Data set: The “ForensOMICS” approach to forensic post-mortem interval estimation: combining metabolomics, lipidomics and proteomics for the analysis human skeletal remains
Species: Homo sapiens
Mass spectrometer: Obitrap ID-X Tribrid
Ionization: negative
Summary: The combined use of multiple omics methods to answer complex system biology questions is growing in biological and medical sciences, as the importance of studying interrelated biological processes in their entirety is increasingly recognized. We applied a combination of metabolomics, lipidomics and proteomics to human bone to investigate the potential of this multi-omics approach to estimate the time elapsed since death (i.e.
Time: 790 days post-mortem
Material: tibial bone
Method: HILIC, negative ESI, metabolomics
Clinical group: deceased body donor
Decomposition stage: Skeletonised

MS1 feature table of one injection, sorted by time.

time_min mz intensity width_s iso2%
2.94 510.986 4.0e4 13 -
2.94 751.141 3.7e4 10 -
2.94 498.345 2.8e4 5 -
2.94 647.428 2.5e4 8 -
2.95 479.318 5.0e4 8 -
2.95 387.201 4.3e4 5 -
2.95 513.364 3.1e4 4 -
2.95 739.475 2.5e4 5 -
2.96 496.374 4.3e4 5 -
2.98 546.944 3.2e4 12 -
2.98 387.095 2.8e4 5 -
2.99 544.947 3.0e4 19 -
2.99 370.159 2.9e4 20 -
2.99 403.262 2.5e4 9 -
3.00 672.147 4.6e4 6 38
3.01 645.128 7.5e4 5 75
3.01 467.336 3.5e4 6 -
3.01 576.428 2.3e4 5 -
3.03 742.441 3.5e4 5 -
3.04 650.866 4.5e4 22 -
3.04 730.826 2.6e4 19 -
3.05 418.131 2.6e4 23 -
3.06 465.357 1.1e5 6 -
3.06 656.823 3.8e4 22 -
3.08 635.408 2.4e4 4 -
3.09 385.331 9.7e4 17 -
3.09 369.172 3.0e4 6 -
3.09 495.367 2.5e4 6 -
3.10 726.384 5.5e4 22 -
3.10 929.574 4.1e4 5 -
3.10 464.313 4.0e4 5 -
3.10 772.450 3.2e4 5 -
3.11 510.389 2.5e4 6 -
3.13 508.874 3.0e4 22 -
3.13 967.566 3.0e4 6 75
3.13 724.809 2.8e4 21 -
3.13 488.892 2.3e4 13 -
3.14 655.419 4.0e4 5 -
3.14 426.357 2.5e4 4 -
3.15 977.595 4.3e4 6 -
3.15 684.338 3.6e4 29 -
3.15 547.256 3.6e4 5 -
3.15 369.299 2.8e4 5 -
3.16 493.334 5.6e4 7 -
3.16 354.290 3.5e4 7 -
3.16 625.150 2.6e4 25 -
3.16 553.329 2.3e4 18 -
3.17 383.145 2.4e4 9 -
3.18 370.273 5.3e4 6 -
3.18 507.331 3.1e4 5 -
3.19 559.344 1.0e5 20 -
3.20 423.307 3.7e4 14 -
3.20 687.594 3.3e4 8 -
3.20 727.387 2.6e4 17 -
3.20 385.294 2.3e4 5 -
3.21 485.316 2.6e4 4 -
3.21 540.371 2.5e4 10 -
3.22 445.258 7.6e4 24 -
3.22 412.121 6.0e4 20 -
3.22 535.383 2.9e4 15 -
3.22 467.409 2.7e4 15 -
3.22 644.848 2.5e4 18 -
3.23 517.298 5.8e4 12 -
3.24 584.823 2.2e4 18 -
3.25 521.325 3.4e4 8 -
3.26 481.351 2.9e4 11 -
3.26 624.866 2.3e4 24 -
3.27 575.466 2.3e4 12 -
3.28 855.484 3.4e4 8 -
3.28 442.352 2.4e4 7 -
3.29 533.422 3.5e4 6 -
3.29 718.853 3.1e4 19 -
3.29 396.289 2.3e4 11 -
3.30 396.216 6.7e4 6 -
3.31 576.861 3.3e4 21 -
3.32 603.308 2.3e4 16 -
3.33 677.431 9.2e4 6 -
3.33 730.327 5.4e4 5 -
3.33 456.251 2.4e4 19 -
3.34 467.333 1.2e5 13 -
3.34 772.374 1.0e5 12 28
3.34 588.428 4.9e4 6 -
3.34 697.408 3.5e4 3 -
3.34 683.311 2.5e4 14 -
3.35 765.513 1.2e5 5 17
3.35 494.150 4.4e4 10 -
3.35 535.321 3.9e4 13 -
3.35 583.213 3.3e4 12 -
3.35 733.622 2.7e4 6 -
3.36 675.387 9.3e4 11 -
3.36 641.374 7.8e4 10 27
3.36 570.337 6.3e4 7 -
3.36 439.352 5.9e4 8 -
3.36 606.322 5.8e4 7 -
3.36 484.325 5.4e4 13 -
3.36 612.389 3.1e4 4 -
3.36 534.282 3.0e4 8 -
3.36 620.455 2.9e4 12 -
3.36 572.341 2.6e4 8 -
3.36 560.960 2.3e4 8 -
3.37 511.174 1.0e5 10 -
3.37 479.372 6.4e4 7 -
3.37 438.287 6.4e4 7 -
3.37 683.421 6.4e4 10 -
3.37 763.573 5.0e4 9 -
3.37 525.377 4.8e4 6 -
3.37 536.197 4.7e4 11 -
3.37 469.127 4.7e4 9 -
3.37 542.368 4.1e4 5 -
3.37 586.324 3.8e4 6 -
3.37 468.337 3.7e4 8 -
3.37 753.156 3.6e4 7 -
3.37 411.382 3.1e4 10 -
3.38 401.352 1.0e5 11 -
3.38 381.193 7.3e4 5 -
3.38 584.396 7.2e4 9 -
3.38 730.573 7.1e4 5 33
3.38 731.438 6.8e4 10 -
3.38 545.313 6.1e4 6 -
3.38 740.602 6.0e4 6 -
3.38 549.450 5.7e4 6 -
3.38 431.191 5.6e4 6 -
3.38 515.349 5.2e4 5 38
3.38 805.620 4.8e4 11 -
3.38 757.592 3.8e4 6 -
3.38 447.346 3.7e4 7 -
3.38 409.289 2.4e4 6 -
3.38 747.427 2.3e4 23 -
3.39 403.287 9.8e4 10 -
3.39 691.534 8.8e4 7 -
3.39 729.623 7.4e4 5 -
3.39 468.313 6.7e4 5 -
3.39 397.087 6.2e4 5 -
3.39 685.169 4.2e4 6 -
3.39 549.195 3.6e4 6 -
3.39 377.300 3.3e4 25 -
3.39 400.907 2.4e4 9 -
3.39 660.522 2.3e4 4 -
3.39 599.327 2.3e4 15 -
3.40 439.282 8.5e4 6 44
3.40 648.368 8.2e4 10 51
3.40 494.359 6.7e4 11 -
3.40 411.269 5.1e4 7 38
3.40 753.461 5.0e4 6 -
3.40 561.302 4.9e4 7 -
3.40 617.182 4.7e4 7 -
3.40 451.175 3.4e4 5 -
3.40 987.615 2.6e4 5 -
3.40 625.260 2.6e4 10 -
3.40 510.348 2.4e4 6 -
3.40 759.173 2.4e4 5 -
3.41 380.270 9.3e4 8 -
3.41 633.341 6.4e4 11 -
3.41 772.483 6.0e4 9 -
3.41 636.529 5.9e4 4 -
3.41 641.105 5.6e4 5 50
3.41 592.295 5.3e4 6 -
3.41 557.455 5.2e4 10 -
3.41 479.354 5.1e4 8 -
3.41 422.111 5.1e4 9 -
3.41 676.390 4.8e4 11 -
3.41 688.390 4.6e4 10 -
3.41 641.552 4.2e4 3 -
3.41 600.374 4.2e4 10 -
3.41 732.438 3.9e4 9 -
3.41 741.605 3.5e4 6 -
3.41 497.316 3.4e4 6 -
3.41 845.706 3.3e4 6 -
3.41 713.473 3.0e4 7 -
3.41 849.661 2.9e4 5 -
3.41 452.311 2.9e4 9 -
3.41 644.380 2.9e4 9 -
3.41 527.379 2.7e4 5 -
3.41 467.303 2.7e4 5 -
3.41 375.256 2.7e4 10 -
3.41 593.549 2.6e4 4 -
3.41 702.438 2.5e4 6 -
3.42 527.288 4.6e4 11 -
3.42 409.203 4.4e4 6 -
3.42 510.388 4.1e4 7 -
3.42 618.351 3.9e4 10 -
3.42 686.427 3.5e4 8 -
3.42 465.168 2.8e4 7 -
3.42 559.306 2.7e4 7 -
3.42 608.319 2.5e4 12 -
3.43 415.232 3.5e4 5 -
3.43 574.388 3.4e4 5 -
3.43 499.354 2.3e4 9 -
3.44 509.383 5.0e4 7 -
3.44 389.300 4.2e4 6 -
3.44 366.086 3.1e4 12 -
3.44 367.086 3.0e4 6 -
3.45 358.321 3.8e4 7 -
3.45 689.392 2.7e4 12 -
3.46 380.861 2.6e4 10 -
3.48 898.611 2.7e4 4 -
3.48 604.459 2.7e4 5 -
3.48 734.173 2.4e4 5 -
3.50 403.262 1.0e5 6 -
3.50 370.339 9.0e4 15 -
